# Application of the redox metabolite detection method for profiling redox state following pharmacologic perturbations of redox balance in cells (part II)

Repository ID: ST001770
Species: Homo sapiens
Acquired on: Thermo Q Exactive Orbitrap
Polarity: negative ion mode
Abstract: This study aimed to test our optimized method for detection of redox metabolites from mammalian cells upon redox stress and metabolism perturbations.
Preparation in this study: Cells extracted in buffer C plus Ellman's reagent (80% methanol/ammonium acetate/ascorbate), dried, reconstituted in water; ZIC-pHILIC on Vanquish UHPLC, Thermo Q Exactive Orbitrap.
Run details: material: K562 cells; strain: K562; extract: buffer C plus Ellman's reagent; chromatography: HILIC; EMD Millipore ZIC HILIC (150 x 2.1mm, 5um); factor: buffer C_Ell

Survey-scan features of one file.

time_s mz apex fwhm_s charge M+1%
637 428.859 5.9e4 15 - -
638 488.878 3.7e5 14 - -
638 684.836 9.1e4 10 - -
639 610.803 4.9e5 14 1 3
639 118.952 3.1e5 15 - -
639 294.928 2.5e5 16 - -
639 526.824 2.2e5 15 - -
639 478.923 1.8e5 11 - -
639 88.988 1.5e5 17 - -
639 241.012 1.5e5 10 - -
639 428.847 1.4e5 16 - -
639 502.952 1.3e5 15 - -
639 219.063 1.3e5 15 - -
639 574.937 8.9e4 15 - -
639 265.148 7.7e4 5 - -
639 302.968 7.7e4 9 - -
639 431.037 7.4e4 4 - -
639 330.880 6.7e4 17 - -
640 401.016 1.2e5 17 - -
640 476.959 1.1e5 16 - -
640 473.082 1.0e5 12 - -
640 250.972 7.0e4 14 - -
641 319.038 4.5e5 10 - -
641 510.861 3.6e5 15 - -
641 198.918 3.3e5 22 - -
641 174.947 3.2e5 28 - -
641 534.805 2.3e5 15 1 3
641 316.910 9.9e4 12 - -
641 296.895 9.8e4 16 - -
641 136.963 9.1e4 15 - -
641 232.894 7.6e4 9 - -
641 96.981 7.0e4 9 - -
641 414.887 6.7e4 15 - -
641 133.087 6.6e4 9 - -
641 378.982 6.4e4 17 - -
641 550.996 6.3e4 9 - -
641 380.946 6.0e4 6 - -
644 89.024 9.3e5 17 - -
644 304.992 1.6e5 10 - -
644 246.073 1.5e5 14 - -
644 632.786 1.0e5 14 - -
644 359.005 9.3e4 15 - -
644 269.027 9.0e4 13 - -
644 300.019 6.7e4 4 - -
644 263.098 6.2e4 13 - -
644 576.900 6.1e4 14 - -
644 302.052 5.8e4 9 - -
645 335.064 7.3e4 11 - -
646 230.991 2.9e5 9 - -
646 72.993 2.6e5 13 - -
646 233.155 2.4e5 6 - -
646 398.887 2.1e5 14 - -
646 194.954 1.9e5 17 - -
646 492.943 1.9e5 16 - -
646 238.977 1.5e5 8 - -
646 106.023 1.5e5 11 - -
646 454.977 1.5e5 17 - -
646 96.974 1.3e5 19 - -
646 323.063 1.3e5 9 - -
646 351.038 1.2e5 13 - -
646 212.003 1.2e5 19 - -
646 223.029 1.1e5 4 - -
646 135.045 9.7e4 11 - -
646 124.040 8.6e4 11 - -
646 308.992 6.9e4 11 - -
646 189.004 6.9e4 19 - -
646 382.552 6.8e4 13 - -
646 309.047 6.2e4 15 - -
646 276.980 5.9e4 11 - -
646 335.017 5.9e4 13 - -
646 320.041 5.9e4 6 - -
646 220.147 5.8e4 11 - -
647 335.990 8.1e4 9 - -
648 71.014 8.9e5 13 - -
648 125.024 6.9e5 13 - -
648 274.025 5.4e5 7 - -
648 179.048 5.0e5 15 - -
648 349.023 3.4e5 12 1 14
648 133.021 3.4e5 11 - -
648 238.012 2.6e5 10 - -
648 319.012 2.5e5 9 - -
648 338.989 2.3e5 20 - -
648 333.028 1.9e5 6 - -
648 429.021 1.8e5 9 - -
648 364.945 1.4e5 14 - -
648 252.973 1.1e5 9 - -
648 254.698 1.0e5 9 - -
648 348.026 9.4e4 13 - -
648 422.230 9.1e4 6 - -
648 309.102 9.0e4 6 - -
648 396.961 8.9e4 16 - -
648 178.993 8.8e4 11 - -
648 133.055 7.7e4 9 - -
648 202.072 6.8e4 11 - -
648 332.031 6.7e4 6 - -
648 358.126 6.7e4 11 - -
648 226.018 6.6e4 6 - -
648 318.016 6.4e4 9 - -
648 245.039 6.2e4 4 - -
648 482.962 5.9e4 6 - -
649 299.015 4.2e5 12 - -
649 290.982 2.4e5 9 - -
650 445.054 6.3e5 12 1 18
650 177.004 4.7e5 17 - -
650 359.120 4.0e5 8 1 7
650 201.038 3.9e5 13 - -
650 141.020 3.8e5 13 - -
650 235.014 3.2e5 9 - -
650 311.169 3.0e5 14 1 24
650 96.960 2.9e5 19 - -
650 159.030 2.4e5 13 - -
650 361.018 2.4e5 10 - -
650 321.064 2.3e5 9 - -
650 342.523 2.1e5 6 - -
650 285.997 2.1e5 12 - -
650 177.041 2.0e5 11 - -
650 236.903 2.0e5 11 - -
650 193.036 1.9e5 15 - -
650 112.988 1.9e5 22 - -
650 387.118 1.6e5 13 - -
650 314.993 1.5e5 5 - -
650 395.969 1.5e5 33 - -
650 403.556 1.4e5 13 - -
650 345.024 1.4e5 11 - -
650 226.012 1.2e5 9 - -
650 195.051 1.2e5 24 - -
650 314.980 1.1e5 7 - -
650 365.054 1.1e5 10 - -
650 285.019 1.1e5 11 - -
650 398.957 1.1e5 11 - -
650 239.077 1.0e5 10 - -
650 119.017 8.9e4 11 - -
650 347.003 8.9e4 13 - -
650 236.041 8.7e4 6 - -
650 291.038 8.3e4 11 - -
650 519.052 8.2e4 15 - -
650 320.068 7.8e4 6 - -
650 496.934 7.4e4 13 - -
650 296.983 7.2e4 10 - -
650 549.063 7.0e4 12 - -
650 396.084 6.7e4 6 - -
650 374.997 6.5e4 9 - -
650 408.012 6.1e4 6 - -
650 412.957 5.8e4 9 - -
651 254.913 4.2e5 13 - -
651 334.880 3.6e5 24 - -
651 421.227 2.4e5 17 - -
651 409.147 1.9e5 10 1 34
651 397.081 1.8e5 7 - -
651 423.162 1.8e5 18 1 13
651 264.952 1.2e5 11 - -
651 459.032 9.0e4 9 - -
651 417.007 8.3e4 11 - -
651 313.463 8.1e4 6 - -
651 437.034 6.4e4 17 - -
652 387.011 1.0e6 10 1 11
652 723.915 6.4e5 24 1 27
652 273.002 4.9e5 12 1 9
652 708.025 4.0e5 13 - -
652 312.464 3.9e5 11 2 33
652 325.185 2.8e5 17 1 25
652 392.904 2.7e5 15 1 20
652 127.004 2.6e5 50 - -
652 377.014 2.5e5 18 - -
652 170.997 2.4e5 26 - -
652 506.039 1.8e5 11 - -
652 524.962 1.8e5 11 2 35
652 395.064 1.7e5 11 1 8
652 353.507 1.7e5 7 2 44
652 297.153 1.5e5 10 - -
652 837.873 1.4e5 19 - -
652 270.986 1.2e5 12 - -
652 467.045 1.2e5 15 - -
652 370.979 1.2e5 10 - -
652 394.068 1.0e5 6 - -
652 361.453 1.0e5 5 - -
652 279.037 1.0e5 6 - -
652 199.001 9.8e4 13 - -
652 633.930 9.7e4 11 - -
652 505.927 9.1e4 11 - -
652 379.029 8.8e4 10 - -
652 312.978 8.7e4 20 - -
652 437.178 8.6e4 25 - -
652 239.140 8.4e4 9 - -
652 241.218 8.2e4 27 - -
652 379.070 8.2e4 9 - -
652 682.918 8.0e4 11 - -
652 249.150 7.3e4 9 - -
652 523.999 7.2e4 15 - -
652 321.047 6.9e4 11 - -
652 116.072 6.7e4 50 - -
652 385.063 6.4e4 15 - -
652 528.459 6.3e4 4 - -
653 339.200 1.6e5 18 - -
653 367.052 1.4e5 11 - -
653 573.950 6.9e4 15 - -
654 625.938 1.0e6 9 1 29
654 134.047 7.3e5 26 - -
654 603.967 6.6e5 14 1 12
654 173.009 4.5e5 37 - -
654 641.915 3.3e5 16 1 21
654 545.969 2.8e5 14 1 27
654 252.491 2.2e5 12 - -
654 271.464 1.9e5 12 - -
654 152.927 1.9e5 37 - -
654 351.057 1.2e5 10 - -
654 143.035 1.2e5 19 - -
654 126.499 1.1e5 13 - -
654 549.939 9.9e4 11 - -
654 558.913 9.1e4 13 - -
654 584.940 8.4e4 6 - -
654 136.950 8.3e4 15 - -
654 102.056 7.6e4 65 - -
654 263.039 6.4e4 9 - -
654 410.485 6.2e4 6 - -
654 559.909 6.0e4 6 - -
655 516.973 5.8e5 12 2 39
655 561.948 1.6e5 14 1 20
655 565.962 7.3e4 11 - -
656 535.037 5.5e5 12 1 16
656 264.474 5.2e5 12 - -
656 543.935 4.5e5 13 1 9
656 90.971 4.2e5 26 - -
656 505.958 2.5e5 9 - -
656 346.056 2.3e5 20 1 18
656 739.894 2.2e5 24 - -
656 533.207 1.1e5 22 1 28
656 230.997 1.0e5 7 - -
656 149.009 8.3e4 13 - -
656 364.992 8.1e4 14 - -
658 647.920 7.6e4 17 - -
659 182.997 2.7e5 15 - -
659 112.988 2.4e5 22 - -
659 203.068 2.1e5 15 - -
659 505.938 1.5e5 12 - -
659 497.056 1.3e5 11 - -
659 576.952 8.5e4 16 2 61
659 335.158 7.8e4 14 - -
659 278.952 7.1e4 8 - -
659 92.022 6.6e4 17 - -
659 349.055 6.4e4 5 - -
659 264.976 6.1e4 15 - -
661 425.040 2.4e5 27 - -
661 226.997 2.2e5 13 - -
661 519.191 1.6e5 11 - -
661 469.030 1.5e5 10 - -
661 629.252 1.3e5 17 1 24
661 130.051 1.1e5 76 - -
661 285.050 1.0e5 13 - -
661 424.042 9.2e4 6 - -
661 391.033 8.8e4 34 - -
661 131.035 8.5e4 102 - -
661 440.999 7.9e4 18 - -
661 100.040 7.1e4 13 - -
661 348.026 6.6e4 13 - -
663 135.035 3.0e5 20 - -
663 407.028 2.2e5 22 1 12
663 182.010 2.1e5 28 - -
663 272.000 1.6e5 12 - -
663 137.987 9.6e4 19 - -
663 207.025 8.9e4 15 - -
663 122.033 8.6e4 67 - -
663 323.029 8.3e4 16 - -
663 184.002 7.6e4 9 - -
663 546.503 7.4e4 13 2 56
663 98.967 6.2e4 22 - -
663 133.087 6.1e4 20 - -
665 438.983 4.7e5 13 1 20
665 152.986 4.0e5 13 - -
665 536.960 2.5e5 12 1 22
665 304.982 1.8e5 23 - -
665 565.086 1.4e5 10 - -
665 456.993 1.1e5 12 1 17
665 290.119 1.0e5 10 - -
665 500.973 7.6e4 11 - -
665 565.109 7.3e4 7 - -
665 273.025 7.3e4 25 - -
667 415.037 3.7e5 16 1 12
667 308.979 2.9e5 12 - -
667 587.031 1.6e5 14 - -
667 565.003 1.5e5 12 - -
667 782.990 1.4e5 13 - -
667 387.093 1.4e5 8 - -
667 155.000 1.4e5 22 - -
667 565.013 9.0e4 11 - -
667 424.951 8.7e4 13 - -
667 135.072 6.5e4 13 - -
667 271.105 6.4e4 9 - -
668 685.011 3.0e5 13 1 20
669 289.116 6.9e5 11 - -
669 228.997 2.6e5 14 - -
669 80.965 2.5e5 52 - -
669 145.014 1.5e5 59 - -
669 328.938 1.3e5 22 - -
669 309.507 1.2e5 12 2 23
669 157.012 1.1e5 15 - -
669 157.087 9.4e4 98 - -
669 211.002 8.4e4 15 - -
669 111.020 7.5e4 17 - -
669 144.111 7.3e4 98 - -
669 145.051 7.2e4 30 - -
669 122.025 6.5e4 78 - -
669 145.062 5.9e4 30 - -
671 536.069 2.7e5 11 1 17
672 189.052 5.9e5 13 - -
672 742.072 3.5e5 15 - -
672 326.974 2.2e5 17 - -
672 417.022 2.1e5 25 1 4
672 362.052 2.0e5 11 - -
672 104.035 7.8e4 11 - -
674 178.051 2.0e5 15 - -
674 527.066 1.4e5 15 1 19
674 235.171 1.0e5 86 - -
674 332.063 7.3e4 12 - -
674 124.007 7.0e4 30 - -
674 185.082 6.3e4 30 - -
674 346.948 6.3e4 30 - -
676 175.036 5.8e5 9 - -
676 426.956 2.8e5 33 - -
676 177.092 1.0e5 111 - -
676 743.076 7.4e4 15 - -
676 579.075 6.8e4 11 - -
678 467.045 6.4e5 10 1 12
678 132.030 6.0e5 11 - -
678 519.053 4.7e5 9 1 16
678 563.115 4.5e5 8 1 21
678 523.058 4.0e5 13 1 17
678 349.055 2.5e5 22 1 17
678 378.982 2.2e5 13 - -
678 199.001 1.5e5 13 - -
678 447.064 1.5e5 13 - -
678 151.038 1.4e5 11 - -
678 574.938 9.6e4 13 - -
678 489.027 6.5e4 10 - -
678 541.035 5.9e4 6 - -
678 596.919 5.9e4 10 - -
679 685.115 2.5e5 8 1 20
679 459.067 1.1e5 8 - -
679 481.001 9.0e4 10 - -
680 445.016 6.3e5 11 1 14
680 254.991 4.4e5 12 1 7
680 362.998 4.1e5 10 1 6
680 154.975 3.8e5 13 - -
680 373.101 3.5e5 11 1 14
680 476.959 2.1e5 12 1 3
680 340.969 1.5e5 9 - -
680 135.036 1.3e5 15 - -
680 304.062 1.2e5 14 - -
680 423.043 7.7e4 6 - -
680 306.077 7.7e4 11 - -
680 429.089 6.8e4 13 - -
681 489.077 7.7e5 10 1 15
681 394.012 3.1e5 16 1 32
681 471.078 6.3e4 11 - -
683 400.994 2.7e5 14 1 11
683 545.040 1.2e5 14 - -
683 399.998 9.5e4 14 - -
683 611.077 7.7e4 11 1 29
683 643.019 5.9e4 15 - -
684 241.012 7.5e5 12 1 9
684 416.954 7.6e4 14 - -
685 370.980 1.1e6 12 1 8
685 372.004 1.9e5 14 1 16
685 368.060 1.7e5 13 1 14
685 338.990 1.5e5 13 - -
685 201.136 1.4e5 17 - -
685 427.006 1.3e5 7 - -
685 361.019 1.2e5 16 - -
685 580.959 6.4e4 21 1 34
685 347.039 5.9e4 8 - -
686 372.041 8.4e4 13 2 35
687 744.088 3.8e5 15 1 23
687 275.089 3.2e5 11 1 14
687 282.963 3.2e5 16 - -
687 353.009 1.2e5 20 - -
687 206.968 8.8e4 20 - -
687 95.980 6.8e4 52 - -
687 557.998 6.7e4 15 1 36
688 304.945 1.3e5 19 - -
688 402.923 1.2e5 18 - -
689 440.133 4.9e5 13 1 23
689 219.563 3.4e5 13 2 23
689 371.539 3.1e5 15 - -
689 402.012 2.6e5 18 1 12
689 275.018 1.9e5 11 - -
689 241.060 1.9e5 22 - -
689 282.953 1.1e5 16 - -
689 206.031 7.0e4 17 - -
689 348.956 6.9e4 18 - -
689 288.997 6.6e4 7 - -
689 538.110 6.3e4 11 1 26
690 289.068 1.2e5 11 - -
691 121.030 1.1e6 13 - -
691 395.024 2.1e5 21 1 14
691 135.971 1.9e5 124 - -
691 295.886 1.6e5 61 - -
691 197.977 1.5e5 28 - -
691 297.883 1.2e5 53 - -
691 295.031 6.6e4 8 - -
691 98.967 6.5e4 28 - -
